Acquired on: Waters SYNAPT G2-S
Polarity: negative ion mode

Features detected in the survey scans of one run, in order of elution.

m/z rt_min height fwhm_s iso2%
304.121 2.33 1.1e3 10 -
229.103 2.33 8.1e2 7 -
260.112 2.33 7.7e2 10 -
595.163 2.33 7.2e2 4 -
209.082 2.33 7.1e2 10 -
362.126 2.33 6.0e2 11 -
420.183 2.33 4.4e2 6 -
461.069 2.35 4.8e3 6 -
449.105 2.35 4.7e3 4 -
330.065 2.35 3.6e3 5 -
405.210 2.35 3.5e3 6 -
427.067 2.35 3.2e3 6 -
153.019 2.35 2.6e3 4 -
337.148 2.35 2.2e3 5 -
181.014 2.35 2.1e3 3 -
549.250 2.35 2.0e3 4 -
229.017 2.35 1.9e3 6 -
376.143 2.35 1.9e3 8 -
297.061 2.35 1.6e3 7 -
397.111 2.35 1.4e3 5 -
369.115 2.35 1.1e3 8 -
375.165 2.35 1.1e3 7 -
169.014 2.35 8.1e2 5 -
273.075 2.35 7.7e2 9 -
443.189 2.35 5.6e2 22 -
211.061 2.37 4.7e3 4 -
261.042 2.37 4.1e3 4 -
147.045 2.37 3.9e3 5 -
290.105 2.37 3.4e3 6 -
352.141 2.37 3.1e3 4 -
285.039 2.37 2.2e3 5 -
609.141 2.37 2.1e3 6 -
192.066 2.37 1.6e3 7 -
227.128 2.37 1.4e3 10 -
167.071 2.37 1.3e3 11 -
121.029 2.37 7.8e2 10 -
568.109 2.37 6.3e2 10 -
374.125 2.37 4.8e2 10 -
302.033 2.37 2.9e2 7 -
399.036 2.39 4.3e3 5 -
169.087 2.39 2.6e3 4 -
523.177 2.39 2.3e3 5 -
419.189 2.39 1.8e3 5 -
401.147 2.39 1.7e3 6 -
257.048 2.39 1.4e3 7 -
365.179 2.39 1.2e3 9 -
247.018 2.39 1.2e3 18 -
239.071 2.39 1.1e3 7 -
468.036 2.39 7.1e2 8 -
241.119 2.41 4.7e3 6 -
625.134 2.41 3.7e3 4 -
595.125 2.41 3.4e3 8 -
306.100 2.41 2.1e3 15 -
162.023 2.41 1.9e3 6 -
332.115 2.41 1.9e3 5 -
351.128 2.41 1.5e3 5 -
285.132 2.41 9.7e2 10 -
228.088 2.41 9.4e2 8 -
343.065 2.41 9.3e2 10 -
598.120 2.41 7.3e2 13 -
179.071 2.41 3.5e2 7 -
272.149 2.41 3.3e2 6 -
347.133 2.43 4.3e3 14 -
367.011 2.43 3.2e3 10 -
203.128 2.43 2.3e3 4 -
252.088 2.43 2.3e3 8 -
258.134 2.43 2.0e3 6 -
511.052 2.43 1.9e3 8 -
628.165 2.43 1.8e3 3 -
245.138 2.43 1.1e3 8 -
199.097 2.43 1.0e3 8 -
261.133 2.43 8.1e2 6 -
613.121 2.43 4.6e2 4 -
628.135 2.43 3.9e2 7 -
808.135 2.43 3.0e2 5 -
279.017 2.45 4.9e3 4 -
676.091 2.45 3.0e3 3 -
565.114 2.45 2.8e3 6 -
287.055 2.45 2.2e3 6 -
651.114 2.45 2.0e3 6 -
321.154 2.45 2.0e3 5 -
467.029 2.45 1.9e3 3 -
266.994 2.45 1.8e3 18 -
361.112 2.45 1.5e3 7 -
269.045 2.45 1.2e3 6 -
369.080 2.45 8.4e2 21 -
256.974 2.45 6.7e2 7 -
180.066 2.45 6.4e2 6 -
353.125 2.45 4.0e2 7 -
150.056 2.45 3.6e2 8 -
267.134 2.47 3.7e3 3 -
446.991 2.47 3.2e3 7 -
366.117 2.47 3.2e3 3 -
480.000 2.47 3.1e3 6 -
257.012 2.47 3.0e3 5 -
171.103 2.47 2.1e3 4 -
276.090 2.47 1.7e3 3 -
177.055 2.47 1.6e3 4 -
513.103 2.47 1.4e3 4 -
271.164 2.47 1.1e3 4 -
495.972 2.47 8.2e2 6 -
333.154 2.47 8.1e2 10 -
223.061 2.47 6.8e2 5 -
513.008 2.47 6.1e2 5 -
282.968 2.47 5.5e2 19 -
177.019 2.47 5.0e2 6 -
196.007 2.47 4.8e2 5 -
359.128 2.47 4.8e2 8 -
346.132 2.47 4.6e2 8 -
139.040 2.48 3.0e3 5 -
537.194 2.48 2.3e3 3 -
308.116 2.48 1.9e3 7 -
431.189 2.48 1.4e3 4 -
614.187 2.48 9.3e2 12 -
462.964 2.48 7.9e2 7 -
211.097 2.48 5.3e2 7 -
391.159 2.48 5.3e2 7 -
579.127 2.48 5.2e2 7 -
419.116 2.48 5.1e2 4 -
243.123 2.50 5.1e3 4 -
217.108 2.50 3.3e3 6 -
336.071 2.50 3.1e3 4 -
405.211 2.50 2.9e3 3 -
170.082 2.50 2.5e3 9 -
240.124 2.50 2.2e3 5 -
512.083 2.50 1.2e3 4 -
157.087 2.50 1.0e3 4 -
429.211 2.50 6.9e2 9 -
113.024 2.52 4.8e3 6 -
193.035 2.52 4.4e3 5 -
456.154 2.52 4.0e3 3 -
222.077 2.52 3.7e3 4 -
677.111 2.52 3.2e3 4 -
666.084 2.52 2.4e3 4 -
290.106 2.52 2.2e3 4 -
318.100 2.52 2.0e3 10 -
371.097 2.52 2.0e3 5 -
535.105 2.52 1.6e3 4 -
654.178 2.52 1.6e3 3 -
260.059 2.52 1.3e3 4 -
699.094 2.52 8.8e2 4 -
833.276 2.52 6.3e2 4 -
239.092 2.53 3.8e3 4 -
131.071 2.53 3.1e3 5 -
371.133 2.53 1.9e3 6 -
195.102 2.53 1.5e3 3 -
551.043 2.53 1.4e3 4 -
258.133 2.53 1.4e3 8 -
649.144 2.53 8.2e2 6 -
537.157 2.53 5.8e2 7 -
144.046 2.53 5.6e2 13 -
405.136 2.53 3.7e2 19 -
402.152 2.53 3.6e2 9 -
404.192 2.55 5.1e3 5 -
201.113 2.55 3.1e3 5 -
235.118 2.55 1.1e3 6 -
127.077 2.55 9.1e2 4 -
836.297 2.55 8.8e2 8 -
351.068 2.55 8.1e2 7 -
312.017 2.55 8.1e2 4 -
848.291 2.55 8.0e2 7 -
835.293 2.55 7.3e2 4 -
404.173 2.55 6.5e2 6 -
301.001 2.55 4.9e2 8 -
428.070 2.55 3.7e2 8 -
463.085 2.57 3.0e3 8 -
213.076 2.57 2.3e3 8 -
669.197 2.57 2.2e3 5 -
334.131 2.57 1.9e3 5 -
595.125 2.57 1.3e3 8 -
311.069 2.57 9.6e2 5 -
255.123 2.57 6.2e2 8 -
301.038 2.57 6.1e2 12 -
421.121 2.57 5.5e2 6 -
154.015 2.57 4.7e2 9 -
514.069 2.57 4.2e2 7 -
414.147 2.57 2.9e2 12 -
294.097 2.60 3.2e3 4 -
332.116 2.60 3.2e3 6 -
415.157 2.60 3.1e3 9 -
292.121 2.60 2.6e3 5 -
325.091 2.60 1.4e3 7 -
376.141 2.60 1.4e3 6 -
373.112 2.60 1.2e3 6 -
331.950 2.60 1.0e3 18 -
681.124 2.60 9.5e2 8 -
407.190 2.60 6.8e2 9 -
433.206 2.60 6.5e2 7 -
346.128 2.60 6.3e2 8 -
275.066 2.60 5.8e2 6 -
364.959 2.60 5.5e2 15 -
612.165 2.60 5.2e2 8 -
233.971 2.60 5.1e2 12 -
379.157 2.60 4.3e2 9 -
450.107 2.60 4.0e2 6 -
637.098 2.60 3.8e2 10 -
282.989 2.60 3.7e2 11 -
528.044 2.60 3.3e2 8 -
335.124 2.61 4.1e3 3 -
285.170 2.61 1.9e3 3 -
